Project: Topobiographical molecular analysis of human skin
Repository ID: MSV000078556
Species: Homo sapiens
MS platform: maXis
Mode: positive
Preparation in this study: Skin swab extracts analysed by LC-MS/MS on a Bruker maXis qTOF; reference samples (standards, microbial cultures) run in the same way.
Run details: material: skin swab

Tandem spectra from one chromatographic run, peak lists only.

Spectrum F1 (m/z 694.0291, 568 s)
694.039: 65.33 | 692.026: 36.00 | 691.956: 65.33 | 691.636: 31.99 | 691.038: 39.98
690.953: 55.99 | 686.966: 50.65 | 686.468: 55.99 | 685.955: 34.67 | 607.850: 36.00
591.829: 31.99 | 521.539: 45.31 | 365.359: 100.00 | 288.856: 33.31 | 202.256: 38.65

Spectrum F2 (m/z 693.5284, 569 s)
691.954: 57.86 | 691.934: 61.48 | 690.966: 53.01 | 690.790: 40.98 | 689.954: 39.78
686.957: 49.43 | 686.449: 51.83 | 685.956: 100.00 | 685.449: 77.12 | 521.556: 32.53
517.360: 34.96 | 417.458: 34.96 | 365.357: 33.75 | 348.991: 34.96 | 267.322: 46.99
240.851: 61.48 | 145.191: 34.96 | 115.148: 37.36

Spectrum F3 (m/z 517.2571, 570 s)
514.595: 2.69 | 379.440: 2.00 | 378.434: 5.63 | 377.435: 16.39 | 179.206: 2.49
178.206: 13.29 | 177.202: 100.00 | 175.124: 2.59 | 123.121: 4.14 | 106.101: 2.28
105.099: 17.47

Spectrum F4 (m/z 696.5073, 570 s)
694.976: 39.65 | 694.469: 87.84 | 694.292: 7.66 | 694.040: 10.36 | 693.972: 100.00
685.938: 12.16 | 685.457: 16.66 | 577.658: 7.89 | 473.433: 8.78 | 417.447: 6.76
378.443: 7.89 | 377.432: 18.92 | 337.316: 11.26 | 319.398: 6.30 | 177.204: 24.78

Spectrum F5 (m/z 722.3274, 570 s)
720.328: 11.27 | 719.958: 15.37 | 719.835: 8.88 | 719.747: 9.22 | 718.835: 11.27
709.022: 17.07 | 599.666: 17.41 | 474.450: 8.54 | 399.435: 11.27 | 379.439: 9.22
377.432: 12.63 | 366.369: 8.88 | 337.317: 10.24 | 179.210: 18.09 | 177.200: 80.92
153.128: 8.54 | 123.118: 16.39 | 119.162: 12.29 | 112.116: 20.48 | 111.112: 19.11
107.105: 9.90 | 105.099: 100.00

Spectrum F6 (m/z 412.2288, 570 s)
402.479: 3.32 | 392.010: 3.67 | 378.437: 3.15 | 377.434: 11.19 | 337.304: 3.85
273.340: 18.18 | 273.204: 6.12 | 252.217: 3.50 | 251.204: 5.25 | 227.238: 3.50
201.238: 12.24 | 195.224: 6.82 | 183.225: 3.32 | 179.217: 3.85 | 178.206: 16.78
177.202: 100.00 | 131.171: 3.85 | 112.118: 3.67 | 111.115: 3.50 | 106.110: 3.67
105.100: 36.72 | 101.126: 5.07

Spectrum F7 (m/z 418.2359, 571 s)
416.442: 2.10 | 403.475: 6.73 | 402.475: 24.83 | 401.470: 100.00 | 329.370: 2.76
304.110: 2.32 | 273.338: 5.74 | 255.315: 2.65 | 251.199: 2.32 | 241.265: 3.31
202.245: 2.43 | 201.238: 7.95 | 178.206: 2.76 | 177.200: 5.96 | 167.133: 2.21
149.117: 4.42 | 129.131: 2.87 | 123.121: 2.21 | 111.114: 6.51 | 105.098: 6.62
101.116: 2.43

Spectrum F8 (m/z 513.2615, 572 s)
499.545: 2.97 | 378.440: 2.15 | 377.432: 22.89 | 178.207: 6.49 | 177.202: 100.00
123.120: 5.50 | 105.099: 20.24

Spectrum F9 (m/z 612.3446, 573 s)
596.681: 10.26 | 595.681: 26.49 | 579.667: 10.45 | 578.664: 18.85 | 577.666: 22.01
523.584: 9.70 | 505.563: 8.02 | 473.573: 24.07 | 402.472: 11.00 | 401.469: 66.60
395.462: 11.76 | 378.438: 17.72 | 377.434: 53.56 | 274.339: 10.45 | 273.342: 54.69
201.238: 13.06 | 178.206: 24.62 | 177.201: 100.00 | 129.136: 8.40 | 111.114: 27.42
105.099: 47.02 | 101.123: 8.21

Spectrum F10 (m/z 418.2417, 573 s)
416.471: 3.05 | 404.488: 3.05 | 403.473: 6.53 | 402.475: 37.00 | 401.470: 100.00
401.354: 3.63 | 273.341: 6.68 | 202.248: 3.34 | 201.235: 8.27 | 195.244: 3.63
178.205: 3.05 | 177.200: 8.57 | 165.200: 3.19 | 163.176: 3.19 | 151.185: 3.34
149.153: 3.19 | 149.117: 8.13 | 133.160: 3.77 | 130.139: 3.34 | 111.114: 11.61
105.100: 3.05 | 101.123: 3.19

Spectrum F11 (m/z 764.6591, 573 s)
763.135: 91.59 | 763.034: 62.73 | 762.027: 40.68 | 728.059: 50.87 | 695.845: 35.61
623.675: 35.61 | 612.831: 35.61 | 535.217: 37.31 | 523.753: 42.39 | 503.726: 39.01
365.366: 100.00 | 340.823: 45.79 | 327.971: 39.01 | 298.933: 47.46 | 240.847: 44.09
214.252: 39.01 | 168.214: 42.39 | 161.201: 37.31 | 157.201: 37.31 | 116.150: 40.68
105.099: 35.61

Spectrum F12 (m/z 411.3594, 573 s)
395.450: 4.96 | 378.434: 3.68 | 377.430: 7.84 | 274.296: 3.20 | 274.202: 3.84
273.199: 9.76 | 251.206: 9.76 | 202.238: 3.36 | 201.238: 12.96 | 195.224: 3.68
191.192: 3.36 | 183.222: 4.16 | 178.207: 13.28 | 177.201: 100.00 | 174.105: 3.84
153.166: 3.68 | 124.121: 3.36 | 123.124: 6.08 | 111.113: 7.04 | 106.102: 3.20
105.099: 18.88 | 101.121: 5.76

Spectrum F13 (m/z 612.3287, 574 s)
596.685: 10.39 | 595.682: 28.49 | 578.675: 8.94 | 577.663: 30.15 | 505.564: 12.89
474.576: 13.51 | 473.572: 19.75 | 402.472: 17.88 | 401.470: 67.77 | 395.463: 9.36
378.437: 9.15 | 377.432: 63.62 | 274.341: 14.55 | 273.339: 56.54 | 201.239: 18.30
178.208: 25.37 | 177.201: 100.00 | 129.137: 13.10 | 112.118: 8.11 | 111.113: 16.63
105.099: 29.74 | 101.122: 8.73

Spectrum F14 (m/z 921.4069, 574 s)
919.063: 19.41 | 918.058: 23.97 | 800.896: 17.81 | 799.898: 30.13 | 790.489: 21.01
678.410: 38.82 | 600.664: 15.98 | 599.662: 25.12 | 566.327: 18.49 | 546.582: 17.58
545.583: 50.93 | 454.237: 12.56 | 378.437: 14.38 | 377.437: 16.89 | 255.319: 14.38
251.071: 13.24 | 201.236: 12.33 | 178.206: 18.26 | 177.201: 100.00 | 123.120: 13.01
111.112: 12.10 | 105.100: 23.06

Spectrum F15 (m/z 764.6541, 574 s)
763.130: 63.19 | 761.518: 70.21 | 755.373: 47.37 | 750.200: 43.86 | 748.121: 42.12
728.076: 38.61 | 672.953: 43.86 | 657.804: 36.84 | 618.694: 36.84 | 474.147: 42.12
448.174: 47.37 | 421.466: 40.35 | 365.365: 100.00 | 330.946: 43.86 | 269.907: 38.61
214.800: 42.12 | 212.810: 36.84 | 178.216: 42.12 | 139.161: 40.35 | 133.168: 36.84
109.129: 36.84 | 101.127: 47.37

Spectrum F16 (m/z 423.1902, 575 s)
421.474: 100.00 | 403.477: 39.30 | 365.379: 29.76 | 338.320: 22.63 | 337.314: 46.45
307.383: 28.57 | 273.339: 27.39 | 268.032: 28.57 | 252.218: 26.18 | 251.202: 48.82
227.090: 28.57 | 223.246: 25.00 | 219.064: 27.39 | 151.149: 23.82 | 149.122: 26.18
145.067: 23.82 | 143.183: 27.39

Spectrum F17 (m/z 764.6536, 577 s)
763.125: 100.00 | 763.042: 70.66 | 762.529: 56.88 | 762.093: 77.57 | 762.042: 43.09
761.091: 43.09 | 761.036: 44.82 | 729.069: 44.82 | 697.951: 37.91 | 694.026: 70.66
452.695: 39.63 | 444.515: 44.82 | 421.478: 53.42 | 386.068: 46.54 | 307.941: 53.42
241.834: 41.36 | 186.239: 48.27 | 153.180: 41.36 | 135.164: 39.63

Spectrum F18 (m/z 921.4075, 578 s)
919.789: 20.40 | 919.304: 17.76 | 919.247: 21.72 | 919.058: 100.00 | 918.072: 87.50
799.903: 22.36 | 707.826: 19.74 | 706.803: 18.42 | 599.660: 40.80 | 579.670: 36.18
578.670: 26.32 | 577.664: 19.74 | 545.585: 44.07 | 505.563: 19.08 | 500.558: 17.76
401.464: 20.40 | 379.445: 34.86 | 378.438: 54.59 | 377.435: 39.48 | 255.317: 16.44
178.206: 25.66 | 177.202: 57.23

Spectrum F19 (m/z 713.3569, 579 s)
710.986: 4.03 | 710.485: 4.50 | 700.784: 4.42 | 699.780: 3.96 | 578.676: 4.58
577.669: 9.93 | 523.577: 5.74 | 505.560: 9.39 | 495.559: 3.03 | 441.494: 3.88
378.440: 11.25 | 377.433: 48.80 | 273.342: 2.95 | 201.236: 3.41 | 179.211: 2.95
178.205: 9.39 | 177.202: 100.00 | 129.133: 3.03 | 123.121: 13.04 | 111.113: 6.52
106.103: 2.79 | 105.099: 27.00

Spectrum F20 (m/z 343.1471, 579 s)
340.368: 5.22 | 327.284: 7.42 | 325.358: 5.77 | 183.222: 5.77 | 177.207: 6.59
164.184: 17.86 | 163.178: 100.00 | 155.200: 5.77 | 108.034: 6.04 | 106.100: 5.77
105.098: 33.79 | 91.112: 6.87

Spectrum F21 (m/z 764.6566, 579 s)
763.115: 47.29 | 762.028: 59.46 | 761.518: 31.07 | 749.388: 31.07 | 724.158: 32.42
722.270: 32.42 | 720.817: 33.78 | 688.000: 29.73 | 621.789: 29.73 | 573.129: 35.12
572.834: 29.73 | 506.323: 37.83 | 407.823: 37.83 | 365.365: 100.00 | 328.973: 33.78
321.345: 32.42 | 281.217: 31.07 | 240.863: 32.42 | 201.240: 35.12 | 200.932: 31.07
133.174: 29.73

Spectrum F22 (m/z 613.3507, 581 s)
599.831: 8.01 | 596.690: 8.51 | 595.685: 23.21 | 578.670: 12.68 | 577.665: 21.53
505.559: 12.68 | 473.570: 22.38 | 402.471: 14.53 | 401.470: 65.28 | 395.458: 6.84
378.436: 19.03 | 377.432: 53.61 | 273.343: 39.72 | 255.321: 6.01 | 201.238: 18.86
183.210: 7.51 | 180.214: 6.01 | 178.207: 16.03 | 177.202: 100.00 | 123.118: 8.35
111.113: 12.02 | 105.100: 35.06

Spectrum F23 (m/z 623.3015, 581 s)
621.711: 100.00 | 620.918: 14.74 | 620.690: 16.85 | 613.895: 12.64 | 603.709: 11.58
602.960: 10.53 | 597.255: 12.11 | 592.894: 11.06 | 581.826: 13.16 | 564.926: 10.53
521.553: 10.53 | 417.446: 25.27 | 399.444: 11.06 | 335.134: 12.64 | 261.272: 13.16
241.252: 13.16 | 207.262: 11.06 | 206.241: 10.53 | 175.127: 12.64 | 130.139: 10.53
129.136: 10.53 | 96.980: 11.06

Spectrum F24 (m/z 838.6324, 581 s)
837.081: 74.41 | 836.968: 20.94 | 836.227: 100.00 | 836.079: 95.36 | 835.702: 31.01
835.234: 55.81 | 834.911: 18.60 | 828.640: 18.60 | 706.953: 18.60 | 626.982: 17.83
587.829: 17.83 | 377.432: 18.60 | 366.388: 17.83 | 365.365: 27.12 | 337.320: 18.60

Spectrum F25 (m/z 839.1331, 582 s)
837.243: 63.62 | 837.083: 100.00 | 836.237: 50.89 | 836.185: 33.62 | 836.081: 60.00
834.266: 20.91 | 830.639: 24.54 | 681.057: 22.72 | 663.035: 21.81 | 621.815: 30.00
542.482: 27.27 | 473.433: 36.35 | 454.652: 20.91 | 337.322: 23.64 | 328.112: 21.81
267.303: 20.91 | 207.219: 22.72 | 185.214: 21.81 | 149.179: 25.45 | 129.143: 22.72

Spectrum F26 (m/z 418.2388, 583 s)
416.467: 3.33 | 403.480: 9.32 | 402.475: 27.83 | 401.469: 100.00 | 337.326: 3.20
295.037: 2.80 | 201.239: 5.19 | 183.215: 2.80 | 177.200: 2.66 | 149.150: 3.60
149.115: 4.26 | 129.135: 2.53 | 123.121: 3.06 | 111.112: 10.38 | 101.123: 6.65
76.012: 2.80

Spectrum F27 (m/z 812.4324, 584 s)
810.211: 13.11 | 810.128: 13.11 | 809.202: 12.34 | 795.914: 17.99 | 778.911: 14.90
777.903: 25.20 | 705.784: 12.60 | 601.700: 18.51 | 577.672: 28.27 | 495.566: 12.85
473.574: 17.99 | 401.470: 24.17 | 378.429: 26.49 | 377.433: 30.08 | 273.345: 38.82
255.321: 12.60 | 201.239: 24.43 | 178.209: 16.71 | 177.202: 100.00 | 129.135: 14.39
111.113: 28.27 | 105.098: 25.20

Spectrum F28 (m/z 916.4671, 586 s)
914.054: 16.32 | 913.265: 5.69 | 900.014: 6.02 | 799.911: 6.79 | 678.406: 9.75
599.662: 6.57 | 577.667: 18.84 | 546.577: 7.56 | 545.576: 16.65 | 495.569: 5.26
423.468: 4.93 | 378.438: 7.78 | 377.432: 33.74 | 255.321: 12.27 | 201.240: 9.09
178.206: 8.87 | 177.202: 100.00 | 129.133: 5.69 | 123.120: 9.42 | 111.112: 8.22
105.099: 27.49 | 101.124: 6.02

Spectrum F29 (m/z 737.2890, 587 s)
735.088: 65.80 | 734.489: 94.72 | 728.542: 73.68 | 708.054: 57.88 | 702.039: 57.88
589.712: 57.88 | 578.115: 65.80 | 337.309: 100.00 | 327.964: 55.25 | 267.329: 84.17
244.016: 60.52 | 231.290: 60.52 | 227.111: 55.25 | 211.819: 57.88 | 177.208: 100.00
112.152: 57.88

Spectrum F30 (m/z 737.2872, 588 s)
735.135: 83.32 | 735.017: 86.10 | 731.519: 61.08 | 720.027: 66.64 | 673.784: 61.08
570.803: 66.64 | 521.539: 100.00 | 473.578: 77.76 | 421.480: 72.20 | 327.956: 63.86
309.888: 77.76 | 308.919: 86.10 | 281.314: 74.98 | 232.838: 97.22 | 209.257: 61.08
201.155: 72.20 | 191.228: 69.42 | 185.228: 63.86 | 177.204: 100.00 | 163.138: 63.86
115.149: 63.86

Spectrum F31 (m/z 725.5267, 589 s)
724.013: 16.49 | 723.783: 31.47 | 723.513: 33.64 | 723.010: 29.42 | 722.781: 100.00
721.779: 24.58 | 715.487: 2.78 | 714.998: 3.53 | 714.486: 2.75 | 337.315: 7.28
177.202: 2.75

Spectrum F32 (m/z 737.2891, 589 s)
734.524: 45.66 | 734.473: 45.66 | 734.018: 84.78 | 521.539: 45.66 | 513.184: 47.81
494.697: 47.81 | 491.698: 45.66 | 421.472: 78.25 | 362.171: 54.34 | 337.335: 100.00
321.313: 45.66 | 298.930: 54.34 | 297.354: 45.66 | 233.224: 58.68 | 212.799: 58.68
177.199: 45.66 | 166.188: 54.34 | 155.198: 56.53 | 131.169: 52.19

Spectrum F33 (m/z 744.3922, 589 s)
742.774: 64.86 | 742.550: 56.73 | 742.042: 59.43 | 741.762: 78.35 | 729.080: 62.16
728.140: 70.22 | 578.663: 94.54 | 577.662: 72.95 | 571.284: 59.43 | 539.232: 59.43
522.721: 59.43 | 405.481: 56.73 | 377.436: 89.14 | 369.317: 70.22 | 351.427: 62.16
337.315: 100.00 | 305.273: 56.73 | 177.202: 100.00 | 153.190: 62.16 | 133.169: 78.35
105.103: 59.43

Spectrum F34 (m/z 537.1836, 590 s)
534.808: 18.42 | 523.758: 21.04 | 520.813: 18.42 | 519.815: 55.23 | 518.819: 100.00
501.805: 21.04 | 500.794: 31.58 | 494.839: 16.66 | 418.499: 19.29 | 405.173: 16.66
377.425: 14.91 | 316.059: 16.66 | 261.273: 16.66 | 245.276: 19.29 | 244.099: 30.69
227.093: 17.54 | 177.201: 17.54 | 111.109: 32.44 | 105.097: 18.42 | 97.135: 23.67
94.124: 17.54

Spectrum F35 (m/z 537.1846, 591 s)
519.826: 22.45 | 518.826: 100.00 | 501.798: 30.60 | 500.797: 40.82 | 494.728: 21.43
491.725: 22.45 | 488.787: 32.64 | 474.758: 19.39 | 469.572: 20.41 | 399.452: 21.43
368.263: 22.45 | 294.753: 27.54 | 284.998: 20.41 | 254.302: 25.51 | 244.090: 20.41
233.166: 24.49 | 201.073: 18.37 | 177.195: 34.68 | 176.147: 21.43 | 130.069: 20.41
105.137: 24.49 | 105.101: 20.41

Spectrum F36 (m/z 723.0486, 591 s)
721.090: 75.37 | 720.476: 9.97 | 720.032: 9.97 | 719.833: 9.69 | 716.943: 12.19
600.665: 17.45 | 599.657: 46.81 | 521.551: 13.30 | 399.430: 36.00 | 381.346: 40.17
378.438: 11.08 | 365.367: 9.97 | 345.345: 27.98 | 337.317: 17.73 | 177.201: 100.00

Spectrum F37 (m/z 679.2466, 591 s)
677.037: 15.97 | 660.993: 3.74 | 540.775: 3.58 | 377.466: 5.86 | 367.374: 11.89
366.367: 40.38 | 365.366: 100.00 | 365.212: 3.42 | 363.443: 4.72 | 339.964: 4.07
339.323: 3.42 | 338.325: 15.15 | 337.318: 77.69 | 322.130: 3.42 | 315.313: 3.74
287.343: 3.42 | 240.841: 3.42 | 227.098: 3.42 | 211.229: 4.07 | 177.201: 6.68
123.124: 3.58 | 114.134: 4.24

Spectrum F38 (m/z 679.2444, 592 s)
676.826: 5.62 | 424.448: 3.74 | 367.370: 4.06 | 367.254: 11.54 | 366.253: 25.12
365.250: 100.00 | 341.373: 5.46 | 339.220: 8.58 | 338.214: 15.28 | 337.212: 67.87
328.854: 3.74 | 327.871: 3.90 | 320.342: 3.90 | 284.238: 3.74 | 283.351: 8.89
252.310: 3.90 | 225.045: 4.37 | 214.225: 6.71 | 184.944: 7.02 | 183.153: 3.74
177.144: 6.09 | 175.195: 3.74

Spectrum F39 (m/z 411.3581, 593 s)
411.362: 82.71 | 408.380: 6.79 | 395.199: 7.41 | 277.915: 7.71 | 275.271: 10.80
274.173: 8.95 | 273.164: 15.12 | 252.049: 11.73 | 251.052: 13.27 | 201.110: 9.26
195.101: 13.57 | 184.111: 6.79 | 178.097: 10.80 | 177.089: 100.00 | 149.088: 8.03
128.060: 9.26 | 125.938: 7.41 | 119.086: 8.64 | 107.086: 7.71 | 105.066: 7.10
105.032: 34.57 | 98.067: 7.71

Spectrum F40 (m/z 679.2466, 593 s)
676.953: 3.61 | 675.433: 3.21 | 587.506: 3.48 | 522.222: 3.61 | 367.137: 6.70
366.138: 26.78 | 365.135: 100.00 | 356.782: 4.02 | 338.104: 19.81 | 337.104: 53.42
328.196: 3.35 | 283.262: 3.75 | 251.316: 3.35 | 232.188: 3.21 | 216.918: 3.08
185.127: 3.61 | 177.088: 9.91 | 175.949: 3.21 | 173.145: 3.35 | 142.074: 3.21
107.084: 5.49 | 93.072: 3.88

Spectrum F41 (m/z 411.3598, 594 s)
411.361: 100.00 | 409.385: 4.81 | 386.159: 4.81 | 377.189: 12.13 | 287.829: 4.81
273.165: 9.84 | 259.244: 5.04 | 252.048: 5.26 | 210.175: 4.81 | 201.107: 19.68
192.870: 5.26 | 192.180: 5.49 | 179.093: 5.04 | 178.092: 13.50 | 177.161: 5.72
177.090: 50.34 | 161.101: 9.84 | 147.080: 6.18 | 145.059: 5.26 | 142.074: 5.04
133.102: 8.70 | 105.033: 5.26

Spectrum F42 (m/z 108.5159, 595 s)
102.976: 100.00 | 101.013: 74.17 | 98.964: 54.83 | 98.014: 70.95 | 91.002: 80.66
89.013: 70.95 | 88.955: 64.50

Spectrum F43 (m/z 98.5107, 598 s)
98.985: 46.51 | 98.961: 48.83 | 98.016: 100.00 | 97.965: 46.51 | 97.931: 51.17

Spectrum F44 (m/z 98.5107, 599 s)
90.005: 100.00

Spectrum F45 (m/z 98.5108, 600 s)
95.952: 100.00 | 89.018: 80.00

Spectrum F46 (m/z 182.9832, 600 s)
177.978: 11.08 | 170.057: 5.79 | 163.935: 9.32 | 161.968: 13.60 | 160.969: 15.37
159.966: 65.48 | 141.986: 5.54 | 141.957: 78.86 | 139.985: 8.06 | 131.972: 14.11
127.974: 5.79 | 126.963: 11.08 | 125.989: 6.80 | 118.943: 5.54 | 115.976: 6.55
113.964: 40.31 | 112.952: 6.55 | 102.960: 7.06 | 100.933: 7.06 | 98.967: 8.31
97.967: 100.00 | 95.972: 7.31

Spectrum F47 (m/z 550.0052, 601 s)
550.010: 14.05 | 540.491: 23.32 | 539.497: 8.71 | 539.003: 17.98 | 538.498: 62.65
537.496: 18.54 | 534.009: 7.31 | 532.269: 7.87 | 529.495: 11.24 | 527.987: 17.98
527.491: 18.26 | 526.992: 100.00 | 526.925: 7.59 | 526.484: 17.42 | 525.986: 23.32
517.988: 12.36 | 509.474: 7.59 | 508.983: 7.87 | 337.103: 9.55 | 133.966: 10.68
130.947: 8.71 | 115.959: 29.22

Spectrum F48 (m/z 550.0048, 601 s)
540.981: 12.00 | 540.501: 12.30 | 539.497: 20.92 | 538.994: 12.61 | 538.495: 63.09
531.470: 8.62 | 530.979: 8.62 | 529.489: 11.69 | 527.991: 8.92 | 527.484: 24.30
526.990: 100.00 | 526.490: 12.00 | 526.006: 9.23 | 508.024: 8.31 | 505.781: 8.62
470.730: 9.23 | 453.945: 8.31 | 426.243: 8.62 | 338.107: 8.92 | 337.100: 19.08
194.973: 8.62 | 115.957: 19.38
